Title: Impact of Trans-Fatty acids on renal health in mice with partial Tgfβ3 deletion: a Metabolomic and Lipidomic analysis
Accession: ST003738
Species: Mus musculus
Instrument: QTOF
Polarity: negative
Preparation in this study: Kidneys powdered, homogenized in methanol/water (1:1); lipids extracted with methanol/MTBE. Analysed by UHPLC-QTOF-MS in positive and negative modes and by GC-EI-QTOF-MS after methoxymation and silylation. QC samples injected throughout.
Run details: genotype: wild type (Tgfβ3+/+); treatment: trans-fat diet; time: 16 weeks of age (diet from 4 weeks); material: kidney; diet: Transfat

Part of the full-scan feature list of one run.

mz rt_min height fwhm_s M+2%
350.861 32.79 1.1e3 9 -
447.974 32.79 1.1e3 6 -
511.825 32.79 1.1e3 33 -
523.777 32.79 1.0e3 13 -
881.947 32.79 1.0e3 13 -
453.787 32.79 9.8e2 10 -
160.842 32.80 2.6e3 9 -
373.953 32.80 2.5e3 6 -
162.839 32.80 2.1e3 12 -
129.975 32.80 1.4e3 17 -
305.863 32.80 1.4e3 15 -
375.951 32.80 1.3e3 6 -
482.813 32.80 1.3e3 19 -
118.944 32.80 1.2e3 17 -
225.898 32.80 1.1e3 12 -
162.933 32.80 1.1e3 9 -
152.899 32.80 1.0e3 12 -
144.871 32.80 9.9e2 9 -
296.989 32.80 9.8e2 10 -
309.963 32.82 2.7e3 8 -
443.830 32.82 1.8e3 18 -
68.996 32.82 1.7e3 24 -
338.985 32.82 1.6e3 10 -
172.990 32.82 1.4e3 22 -
366.905 32.82 1.3e3 9 -
233.936 32.82 1.3e3 20 -
488.828 32.82 1.2e3 11 -
532.016 32.82 1.0e3 8 -
223.028 32.84 3.0e3 13 -
762.956 32.84 1.3e3 71 -
147.011 32.84 1.2e3 37 -
520.908 32.84 1.1e3 39 -
806.969 32.84 1.1e3 82 -
119.932 32.84 1.1e3 22 -
439.887 32.84 1.0e3 31 -
316.948 32.85 2.6e3 21 -
208.984 32.85 1.7e3 45 -
512.974 32.85 1.6e3 54 -
500.976 32.85 1.4e3 34 -
574.968 32.85 1.1e3 35 -
404.977 32.85 1.1e3 49 -
394.976 32.87 2.4e3 41 -
676.966 32.87 1.5e3 72 -
957.967 32.87 1.5e3 1051 -
626.969 32.87 1.4e3 60 -
724.952 32.87 1.3e3 99 -
660.972 32.87 1.0e3 24 -
666.837 32.89 1.3e3 24 -
598.852 32.89 1.3e3 36 -
392.891 32.89 9.9e2 17 -
742.953 32.90 1.7e3 93 -
612.966 32.90 1.6e3 58 -
218.986 32.90 1.2e3 54 -
562.970 32.92 1.9e3 47 -
748.778 32.92 1.2e3 25 -
452.921 32.92 1.0e3 30 -
196.922 32.92 9.7e2 29 -
592.963 32.94 2.7e3 63 -
845.948 32.94 2.6e3 68 -
760.965 32.94 1.0e3 31 -
576.972 32.95 1.1e3 76 -
188.933 32.97 3.1e3 21 -
795.720 32.97 1.4e3 36 -
712.959 32.99 1.3e3 88 -
746.780 32.99 1.2e3 33 -
408.844 33.00 1.6e3 41 -
680.793 33.00 1.4e3 33 -
876.952 33.00 1.2e3 98 -
744.780 33.00 1.1e3 35 -
148.940 33.02 1.6e3 24 -
826.955 33.02 1.3e3 95 -
546.816 33.02 1.3e3 30 -
726.963 33.04 1.5e3 74 -
442.909 33.04 1.3e3 20 -
824.725 33.04 9.8e2 31 -
542.821 33.05 2.3e3 34 -
330.896 33.05 2.0e3 38 -
346.911 33.07 1.1e3 31 -
130.941 33.09 3.0e3 94 -
188.941 33.09 2.7e3 8 -
610.807 33.09 1.7e3 34 -
464.879 33.09 1.5e3 32 -
188.944 33.10 2.7e3 11 -
678.793 33.10 1.5e3 35 -
642.898 33.10 1.2e3 31 -
206.874 33.10 1.2e3 26 -
624.762 33.10 1.2e3 31 -
410.841 33.10 1.0e3 31 -
395.899 33.10 1.0e3 37 -
926.948 33.10 1.0e3 36 -
398.888 33.12 1.9e3 33 -
106.926 33.12 1.7e3 33 -
742.892 33.12 1.2e3 26 -
545.969 33.12 1.1e3 43 -
474.834 33.14 3.2e3 36 -
88.945 33.14 1.4e3 40 -
208.870 33.14 1.0e3 22 -
1023.976 33.15 2.1e3 303 -
776.958 33.15 1.6e3 85 -
622.764 33.15 1.5e3 34 -
542.905 33.15 1.4e3 32 -
532.866 33.15 1.1e3 29 -
216.909 33.15 9.7e2 17 -
492.908 33.17 1.6e3 24 -
478.828 33.17 1.6e3 43 -
662.963 33.17 1.5e3 61 -
612.806 33.17 1.3e3 32 -
760.736 33.17 1.2e3 31 -
148.917 33.19 3.4e3 34 -
544.819 33.19 2.0e3 32 -
328.875 33.19 1.5e3 34 -
892.943 33.19 1.2e3 37 -
758.736 33.19 1.1e3 29 -
592.902 33.20 1.6e3 22 -
376.927 33.20 1.4e3 79 -
325.904 33.20 1.2e3 32 -
446.905 33.20 1.2e3 45 -
856.947 33.20 1.0e3 38 -
476.832 33.22 2.8e3 35 -
214.912 33.22 1.8e3 25 -
344.858 33.22 1.6e3 39 -
692.750 33.22 9.8e2 32 -
132.934 33.24 1.3e3 25 -
692.895 33.24 1.2e3 24 -
690.750 33.24 1.2e3 33 -
138.891 33.24 1.1e3 34 -
129.872 33.24 1.0e3 11 -
120.897 33.24 1.0e3 18 -
390.904 33.25 1.1e3 19 -
792.887 33.25 1.1e3 25 -
692.957 33.27 1.8e3 95 -
127.956 33.27 1.1e3 17 -
141.890 33.29 2.8e3 89 -
792.950 33.29 1.5e3 86 -
136.894 33.29 1.4e3 33 -
674.957 33.29 1.2e3 117 -
257.919 33.29 1.2e3 31 -
624.962 33.29 1.0e3 59 -
774.947 33.30 1.5e3 56 -
157.967 33.32 1.1e3 28 -
173.962 33.34 1.6e3 36 -
188.943 33.35 3.0e3 7 -
157.931 33.35 1.4e3 84 -
514.875 33.35 1.1e3 27 -
351.904 33.37 2.2e3 37 -
539.896 33.37 1.2e3 98 -
756.738 33.37 1.2e3 34 -
1061.635 33.37 1.0e3 15 -
380.922 33.39 2.4e3 19 -
688.752 33.39 1.3e3 39 -
440.883 33.39 1.1e3 22 -
754.735 33.39 1.1e3 35 -
1075.614 33.39 1.1e3 15 -
349.903 33.40 3.3e3 22 -
178.911 33.40 3.2e3 39 -
512.873 33.40 2.9e3 9 -
172.909 33.40 2.8e3 42 -
620.763 33.40 1.9e3 20 -
272.866 33.40 1.8e3 26 -
97.946 33.40 1.6e3 55 -
689.821 33.40 1.3e3 9 -
158.869 33.40 1.1e3 14 -
471.835 33.40 1.1e3 30 -
881.947 33.40 1.0e3 8 -
656.810 33.40 9.7e2 15 -
103.950 33.42 3.0e3 17 -
186.935 33.42 3.0e3 97 -
187.942 33.42 2.9e3 81 -
481.856 33.42 2.7e3 9 -
404.847 33.42 2.7e3 11 -
526.851 33.42 2.3e3 31 -
618.760 33.42 2.0e3 11 -
658.804 33.42 1.6e3 7 -
363.882 33.42 1.5e3 14 -
672.779 33.42 1.4e3 12 -
604.790 33.42 1.3e3 21 -
686.749 33.42 1.3e3 13 -
347.909 33.42 1.1e3 7 -
644.824 33.42 9.8e2 5 -
231.931 33.44 3.3e3 24 -
175.910 33.44 2.8e3 43 -
334.866 33.44 2.6e3 11 -
130.928 33.44 1.8e3 5 -
96.939 33.44 1.7e3 52 -
56.964 33.44 1.4e3 13 -
538.805 33.44 1.4e3 12 -
353.899 33.44 1.3e3 42 -
485.856 33.44 1.3e3 31 -
670.774 33.44 1.3e3 8 -
606.791 33.44 1.1e3 28 -
388.874 33.45 3.1e3 13 -
534.805 33.45 2.8e3 8 -
163.978 33.45 2.4e3 111 -
470.818 33.45 2.3e3 10 -
602.787 33.45 2.2e3 10 -
326.877 33.45 2.1e3 39 -
70.999 33.45 1.8e3 15 -
465.822 33.45 1.7e3 7 -
57.962 33.45 1.5e3 77 -
518.829 33.45 1.3e3 6 -
